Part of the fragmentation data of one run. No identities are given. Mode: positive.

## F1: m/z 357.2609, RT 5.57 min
m/z | 77.004 | 105.031 | 134.032 | 146.977 | 163.073 | 220.068 | 242.148 | 245.976 | 272.862 | 292.900 | 295.230 | 297.144 | 319.058 | 323.268 | 329.182 | 332.919 | 344.201 | 345.230 | 354.671 | 355.244 | 355.284 | 357.259
height | 3 | 3 | 4 | 4 | 24 | 3 | 2 | 4 | 3 | 4 | 2 | 2 | 2 | 2 | 2 | 2 | 2 | 3 | 2 | 4 | 20 | 100

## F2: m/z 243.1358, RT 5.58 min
m/z | 85.102 | 154.946 | 165.086 | 169.194 | 182.935 | 204.975 | 210.188 | 221.085 | 243.136
height | 11 | 7 | 5 | 7 | 7 | 5 | 6 | 4 | 100

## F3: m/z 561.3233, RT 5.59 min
m/z | 150.062 | 272.851 | 276.907 | 300.133 | 308.042 | 337.000 | 337.107 | 340.960 | 342.807 | 342.981 | 371.047 | 430.301 | 443.209 | 459.288 | 469.067 | 488.415 | 513.094 | 515.334 | 518.081 | 523.314 | 525.048 | 529.007 | 533.004
height | 33 | 32 | 46 | 46 | 56 | 56 | 32 | 39 | 44 | 49 | 32 | 58 | 30 | 35 | 49 | 39 | 33 | 100 | 46 | 46 | 49 | 46 | 32

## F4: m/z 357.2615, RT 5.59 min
m/z | 76.037 | 105.031 | 119.020 | 149.052 | 163.029 | 163.078 | 208.862 | 275.053 | 278.099 | 313.282 | 314.885 | 326.880 | 327.175 | 327.996 | 340.289 | 341.169 | 353.899 | 355.263 | 357.261
height | 17 | 5 | 6 | 5 | 7 | 11 | 5 | 4 | 6 | 4 | 4 | 5 | 4 | 12 | 5 | 4 | 4 | 5 | 100

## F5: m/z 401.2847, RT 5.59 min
m/z | 105.032 | 149.048 | 160.993 | 163.054 | 163.075 | 172.853 | 187.113 | 198.001 | 210.111 | 211.064 | 211.119 | 215.021 | 228.908 | 258.984 | 271.121 | 274.911 | 277.828 | 283.264 | 296.302 | 297.267 | 304.900 | 308.874 | 321.213 | 323.264 | 333.866 | 335.093 | 338.972 | 354.848 | 365.779 | 382.312 | 387.015 | 399.068 | 399.274 | 399.318 | 401.286
height | 10 | 4 | 8 | 5 | 7 | 4 | 5 | 3 | 4 | 4 | 4 | 4 | 5 | 4 | 4 | 3 | 3 | 9 | 5 | 3 | 4 | 4 | 4 | 5 | 8 | 5 | 4 | 4 | 4 | 4 | 6 | 4 | 4 | 4 | 100

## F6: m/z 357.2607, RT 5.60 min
m/z | 76.035 | 105.032 | 158.913 | 163.076 | 167.065 | 172.956 | 227.055 | 246.922 | 290.861 | 309.928 | 326.956 | 329.047 | 333.156 | 340.270 | 341.297 | 355.276 | 357.258
height | 8 | 8 | 8 | 16 | 11 | 16 | 8 | 6 | 8 | 6 | 7 | 6 | 7 | 7 | 10 | 17 | 100

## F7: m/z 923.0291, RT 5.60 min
m/z | 175.990 | 227.927 | 229.922 | 230.922 | 245.934 | 246.921 | 247.934 | 250.913 | 266.924 | 299.921 | 319.938 | 321.927 | 339.940 | 341.931 | 348.970 | 389.939 | 413.937 | 431.953 | 433.937 | 451.961 | 453.950 | 454.939 | 454.967 | 523.959 | 543.958 | 545.957 | 563.978 | 565.963 | 566.959 | 657.985 | 675.974 | 677.973 | 678.971 | 789.990 | 790.981 | 808.014
height | 8 | 7 | 9 | 7 | 8 | 5 | 20 | 20 | 5 | 7 | 23 | 15 | 7 | 6 | 5 | 5 | 5 | 5 | 16 | 5 | 9 | 6 | 5 | 6 | 5 | 12 | 5 | 36 | 11 | 12 | 7 | 76 | 15 | 100 | 17 | 10

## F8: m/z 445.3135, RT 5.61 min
m/z | 85.063 | 101.069 | 136.927 | 215.021 | 239.034 | 283.999 | 299.016 | 300.877 | 337.112 | 344.880 | 347.019 | 348.118 | 359.259 | 380.815 | 385.253 | 389.092 | 399.010 | 399.183 | 401.182 | 405.949 | 425.044 | 441.885 | 442.327 | 445.308
height | 7 | 7 | 6 | 6 | 12 | 9 | 7 | 8 | 11 | 7 | 8 | 11 | 7 | 11 | 5 | 5 | 5 | 7 | 14 | 8 | 6 | 7 | 8 | 100

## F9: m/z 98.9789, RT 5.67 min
m/z | 88.023 | 96.008 | 98.983
height | 14 | 8 | 100

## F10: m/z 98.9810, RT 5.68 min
m/z | 80.975 | 87.004 | 90.945 | 96.004 | 97.009 | 98.982
height | 4 | 6 | 6 | 8 | 7 | 100

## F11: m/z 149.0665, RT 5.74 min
m/z | 75.923 | 105.031 | 117.998 | 131.088
height | 13 | 100 | 7 | 7

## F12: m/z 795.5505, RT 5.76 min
m/z | 166.072 | 259.953 | 262.093 | 268.067 | 275.269 | 284.884 | 314.149 | 318.173 | 318.875 | 337.103 | 365.135 | 371.053 | 374.817 | 382.880 | 386.113 | 402.786 | 421.309 | 422.981 | 446.255 | 479.086 | 483.184 | 484.082 | 496.960 | 500.035 | 520.981 | 522.883 | 536.481 | 601.947 | 684.983 | 689.023 | 700.939 | 724.638 | 732.850 | 739.993 | 748.177 | 795.541
height | 7 | 6 | 11 | 8 | 6 | 8 | 7 | 7 | 6 | 6 | 15 | 6 | 8 | 8 | 6 | 8 | 9 | 9 | 7 | 19 | 9 | 8 | 6 | 8 | 7 | 9 | 6 | 6 | 9 | 10 | 7 | 8 | 7 | 10 | 7 | 100

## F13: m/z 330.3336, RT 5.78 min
m/z | 91.053 | 105.028 | 106.087 | 136.924 | 149.059 | 150.063 | 151.098 | 172.955 | 174.885 | 207.195 | 259.071 | 262.947 | 270.925 | 281.032 | 290.155 | 290.891 | 295.196 | 330.335
height | 5 | 6 | 4 | 3 | 100 | 12 | 4 | 3 | 4 | 5 | 3 | 4 | 4 | 3 | 9 | 5 | 3 | 25

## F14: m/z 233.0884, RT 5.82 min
m/z | 105.032 | 106.936 | 160.981 | 161.068 | 184.929 | 201.923 | 209.062 | 211.014 | 214.913 | 217.017 | 225.981
height | 100 | 45 | 32 | 35 | 31 | 29 | 35 | 29 | 54 | 29 | 35

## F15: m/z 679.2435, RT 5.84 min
m/z | 135.118 | 154.941 | 222.127 | 231.967 | 337.106 | 338.110 | 364.180 | 365.136 | 366.139 | 367.155 | 470.984 | 486.978 | 612.818
height | 3 | 2 | 3 | 3 | 54 | 4 | 2 | 100 | 16 | 3 | 2 | 2 | 2

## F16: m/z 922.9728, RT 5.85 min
m/z | 165.943 | 175.991 | 185.947 | 212.915 | 229.958 | 234.967 | 236.962 | 245.939 | 246.919 | 247.932 | 248.914 | 250.909 | 301.917 | 319.934 | 320.912 | 321.927 | 387.057 | 432.929 | 433.944 | 453.955 | 454.943 | 543.963 | 545.957 | 546.955 | 563.964 | 565.961 | 566.950 | 585.962 | 657.971 | 675.981 | 677.981 | 678.973 | 789.986 | 790.991 | 809.014
height | 7 | 7 | 9 | 6 | 5 | 8 | 9 | 11 | 6 | 36 | 7 | 10 | 6 | 15 | 5 | 28 | 5 | 8 | 10 | 8 | 5 | 6 | 5 | 5 | 9 | 29 | 10 | 6 | 14 | 13 | 56 | 18 | 100 | 11 | 5

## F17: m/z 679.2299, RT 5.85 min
m/z | 127.148 | 146.110 | 184.073 | 188.105 | 204.081 | 243.937 | 261.108 | 337.103 | 337.276 | 338.076 | 338.111 | 348.864 | 363.979 | 365.137 | 366.043 | 366.139 | 367.148 | 369.004 | 371.152 | 380.818 | 424.025 | 428.894 | 453.043 | 455.507 | 463.214 | 470.030 | 485.783 | 491.985 | 497.072 | 498.887 | 532.070 | 581.184 | 581.340 | 607.828 | 617.877 | 677.376
height | 2 | 3 | 6 | 3 | 2 | 3 | 2 | 32 | 3 | 3 | 12 | 2 | 2 | 100 | 2 | 27 | 4 | 2 | 4 | 2 | 3 | 2 | 3 | 3 | 3 | 2 | 2 | 3 | 3 | 3 | 2 | 5 | 3 | 3 | 2 | 3

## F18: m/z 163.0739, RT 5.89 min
m/z | 105.032 | 106.036 | 136.927 | 163.076
height | 38 | 11 | 8 | 100

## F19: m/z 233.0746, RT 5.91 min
m/z | 105.033 | 170.915 | 172.919 | 182.168 | 193.119 | 197.010 | 211.941 | 215.022 | 218.070 | 221.932
height | 100 | 38 | 40 | 37 | 43 | 32 | 54 | 40 | 27 | 48

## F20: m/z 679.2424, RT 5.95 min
m/z | 149.068 | 164.927 | 184.074 | 308.855 | 329.924 | 337.052 | 337.105 | 338.108 | 365.065 | 365.137 | 366.140 | 367.140 | 461.473 | 469.305 | 480.904 | 588.095 | 599.999 | 633.530 | 657.167
height | 3 | 2 | 5 | 2 | 2 | 5 | 82 | 10 | 3 | 100 | 25 | 6 | 2 | 2 | 2 | 2 | 2 | 2 | 2

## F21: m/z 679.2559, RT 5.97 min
m/z | 184.068 | 337.104 | 338.109 | 365.135 | 366.142
height | 3 | 45 | 9 | 100 | 16

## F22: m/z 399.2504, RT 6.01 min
m/z | 83.084 | 101.094 | 143.001 | 161.100 | 192.888 | 199.070 | 200.079 | 207.220 | 211.155 | 213.974 | 215.029 | 218.959 | 236.900 | 258.998 | 264.918 | 275.131 | 282.263 | 299.164 | 300.163 | 319.182 | 325.969 | 327.155 | 329.926 | 334.018 | 337.080 | 337.107 | 356.234 | 357.134 | 396.443 | 397.284 | 397.326 | 399.256
height | 13 | 28 | 5 | 9 | 5 | 45 | 8 | 8 | 11 | 4 | 5 | 7 | 5 | 7 | 4 | 5 | 6 | 100 | 8 | 5 | 5 | 7 | 4 | 8 | 7 | 8 | 5 | 7 | 4 | 5 | 10 | 83

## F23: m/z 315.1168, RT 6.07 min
m/z | 105.032 | 149.059 | 150.063
height | 12 | 100 | 13

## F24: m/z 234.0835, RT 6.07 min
m/z | 131.042 | 136.934 | 155.070 | 160.998 | 163.070 | 196.101 | 209.053 | 211.941 | 216.023 | 229.928
height | 56 | 51 | 38 | 51 | 80 | 47 | 100 | 42 | 71 | 60

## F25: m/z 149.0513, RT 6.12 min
m/z | 105.034 | 106.032
height | 100 | 14

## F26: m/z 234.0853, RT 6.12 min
m/z | 99.045 | 154.940 | 164.924 | 170.909 | 172.954 | 197.161 | 211.919 | 211.942 | 226.952
height | 75 | 75 | 63 | 69 | 59 | 75 | 50 | 100 | 94

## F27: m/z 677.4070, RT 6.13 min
m/z | 133.083 | 161.131 | 164.932 | 166.068 | 184.079 | 185.072 | 226.094 | 248.902 | 317.010 | 323.014 | 337.068 | 337.105 | 338.044 | 338.111 | 338.143 | 339.105 | 365.056 | 365.136 | 366.143 | 366.451 | 382.868 | 389.871 | 398.755 | 479.074 | 481.038 | 497.093 | 522.454 | 536.158 | 567.963 | 573.365 | 630.074 | 631.405 | 632.404 | 643.730 | 663.796 | 677.408
height | 4 | 2 | 2 | 2 | 3 | 3 | 4 | 2 | 2 | 3 | 4 | 50 | 2 | 17 | 4 | 3 | 4 | 100 | 13 | 4 | 3 | 3 | 2 | 3 | 2 | 6 | 2 | 3 | 2 | 5 | 3 | 3 | 5 | 2 | 2 | 15

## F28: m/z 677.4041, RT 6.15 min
m/z | 87.035 | 175.137 | 184.073 | 211.907 | 264.883 | 313.080 | 317.044 | 332.926 | 334.896 | 334.952 | 337.103 | 338.109 | 339.115 | 343.931 | 358.821 | 364.882 | 365.135 | 365.200 | 366.035 | 366.139 | 387.179 | 391.031 | 441.200 | 567.071 | 573.365 | 576.399 | 619.848 | 631.401 | 632.398 | 634.120 | 644.518 | 663.564 | 674.438 | 674.483 | 675.556 | 677.404
height | 3 | 5 | 5 | 3 | 3 | 4 | 3 | 2 | 3 | 2 | 54 | 20 | 3 | 6 | 2 | 4 | 100 | 3 | 4 | 31 | 4 | 2 | 3 | 3 | 3 | 3 | 3 | 18 | 3 | 6 | 3 | 5 | 3 | 3 | 3 | 44

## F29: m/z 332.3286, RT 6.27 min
m/z | 91.050 | 105.033 | 106.024 | 136.929 | 137.986 | 142.946 | 149.058 | 150.063 | 153.001 | 170.915 | 239.210 | 240.274 | 250.876 | 252.930 | 265.891 | 268.887 | 270.926 | 297.248 | 307.227 | 310.904 | 312.310 | 328.791
height | 6 | 32 | 6 | 8 | 6 | 6 | 100 | 9 | 4 | 5 | 4 | 21 | 5 | 8 | 5 | 6 | 9 | 5 | 5 | 9 | 5 | 7

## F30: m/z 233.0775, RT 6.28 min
m/z | 91.060 | 127.082 | 180.006 | 187.147 | 202.066 | 213.936 | 215.022 | 233.079
height | 11 | 7 | 7 | 6 | 5 | 5 | 17 | 100

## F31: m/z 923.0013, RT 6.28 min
m/z | 175.986 | 185.948 | 227.928 | 229.922 | 245.935 | 247.931 | 248.916 | 249.923 | 254.966 | 259.940 | 291.938 | 317.939 | 319.929 | 319.951 | 321.928 | 341.935 | 431.945 | 433.948 | 451.954 | 453.944 | 454.933 | 515.965 | 545.963 | 565.961 | 566.913 | 566.955 | 657.973 | 677.976 | 678.963 | 789.989 | 791.002 | 807.998 | 923.013
height | 3 | 4 | 3 | 7 | 7 | 8 | 6 | 4 | 4 | 4 | 4 | 3 | 4 | 3 | 6 | 6 | 3 | 3 | 5 | 13 | 3 | 3 | 7 | 15 | 3 | 5 | 3 | 33 | 7 | 50 | 7 | 3 | 100

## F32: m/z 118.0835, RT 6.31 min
m/z | 76.930 | 118.086
height | 15 | 100

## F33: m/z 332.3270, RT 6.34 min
m/z | 118.063 | 119.039 | 136.111 | 149.059 | 150.061 | 163.079 | 168.036 | 187.926 | 192.100 | 207.116 | 220.013 | 224.882 | 225.044 | 240.270 | 241.270 | 251.959 | 269.001 | 272.848 | 288.892 | 312.340
height | 7 | 5 | 4 | 100 | 7 | 3 | 4 | 4 | 4 | 5 | 3 | 3 | 3 | 12 | 4 | 4 | 4 | 4 | 4 | 4

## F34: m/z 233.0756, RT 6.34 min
m/z | 117.950 | 145.026 | 163.024 | 179.001 | 179.996 | 192.936 | 193.916 | 197.013 | 208.961 | 210.007 | 215.014 | 233.076
height | 9 | 9 | 7 | 6 | 11 | 5 | 5 | 11 | 8 | 8 | 6 | 100

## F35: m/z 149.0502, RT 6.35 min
m/z | 77.037 | 105.033 | 130.029 | 140.063
height | 19 | 100 | 20 | 29

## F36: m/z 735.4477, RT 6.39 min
m/z | 168.074 | 172.934 | 205.103 | 206.908 | 224.984 | 229.070 | 233.069 | 247.094 | 256.127 | 272.022 | 290.885 | 339.013 | 365.197 | 448.776 | 461.039 | 465.155 | 470.899 | 529.751 | 537.215 | 562.501 | 615.142 | 632.898 | 640.991 | 643.446 | 651.189 | 672.995 | 689.437 | 730.990 | 731.212 | 733.506 | 735.455
height | 5 | 6 | 7 | 11 | 6 | 6 | 5 | 9 | 5 | 8 | 5 | 5 | 7 | 6 | 6 | 7 | 5 | 6 | 6 | 5 | 5 | 5 | 9 | 5 | 6 | 7 | 6 | 7 | 7 | 7 | 100

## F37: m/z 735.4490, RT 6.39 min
m/z | 105.036 | 164.928 | 195.008 | 215.024 | 254.968 | 264.889 | 329.159 | 329.885 | 334.975 | 337.108 | 360.868 | 388.815 | 410.837 | 424.949 | 425.097 | 436.934 | 438.796 | 448.068 | 495.309 | 498.783 | 528.356 | 533.972 | 588.734 | 611.755 | 631.412 | 643.953 | 689.425 | 689.473 | 691.454 | 701.353 | 705.194 | 715.085 | 716.943 | 732.512 | 733.649 | 735.454
height | 6 | 5 | 6 | 6 | 6 | 7 | 5 | 9 | 5 | 13 | 7 | 5 | 7 | 7 | 5 | 8 | 5 | 8 | 6 | 6 | 7 | 5 | 5 | 5 | 5 | 6 | 6 | 11 | 7 | 6 | 5 | 6 | 5 | 12 | 10 | 100

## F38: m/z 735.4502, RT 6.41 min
m/z | 113.131 | 201.043 | 236.192 | 282.024 | 293.004 | 313.198 | 327.196 | 337.107 | 340.919 | 347.024 | 368.179 | 375.025 | 376.819 | 394.848 | 469.052 | 532.769 | 554.774 | 585.390 | 605.001 | 631.397 | 633.421 | 639.047 | 642.477 | 643.436 | 652.030 | 654.966 | 672.001 | 676.135 | 686.950 | 689.438 | 690.416 | 702.194 | 732.274 | 733.499 | 733.658 | 735.455
height | 9 | 7 | 5 | 5 | 7 | 5 | 8 | 4 | 5 | 4 | 5 | 4 | 4 | 5 | 5 | 5 | 4 | 4 | 5 | 8 | 5 | 5 | 5 | 9 | 5 | 6 | 4 | 5 | 5 | 8 | 5 | 7 | 6 | 11 | 4 | 100

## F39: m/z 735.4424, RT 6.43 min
m/z | 152.078 | 211.140 | 213.953 | 240.168 | 269.017 | 274.990 | 287.901 | 318.857 | 322.873 | 337.122 | 357.228 | 363.848 | 365.139 | 438.784 | 451.030 | 469.054 | 473.294 | 482.125 | 536.343 | 540.169 | 573.352 | 593.257 | 608.690 | 628.140 | 636.586 | 637.087 | 652.903 | 676.020 | 680.833 | 689.352 | 689.456 | 690.443 | 693.438 | 712.059 | 719.188 | 732.593
height | 27 | 30 | 24 | 33 | 41 | 29 | 45 | 38 | 39 | 59 | 32 | 29 | 27 | 27 | 55 | 42 | 29 | 26 | 33 | 44 | 33 | 36 | 42 | 33 | 26 | 33 | 35 | 47 | 27 | 29 | 77 | 100 | 33 | 41 | 41 | 39

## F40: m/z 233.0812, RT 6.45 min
m/z | 105.035 | 148.119 | 173.080 | 189.042 | 197.012 | 215.024 | 218.068 | 233.078
height | 6 | 5 | 7 | 4 | 5 | 6 | 6 | 100

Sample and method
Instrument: maXis
Study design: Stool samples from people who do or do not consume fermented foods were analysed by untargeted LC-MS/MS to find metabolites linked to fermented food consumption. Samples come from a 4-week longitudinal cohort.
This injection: run type: blank
Title: Danone fermentation study
Tags: fecal, fermentation, fermented foods
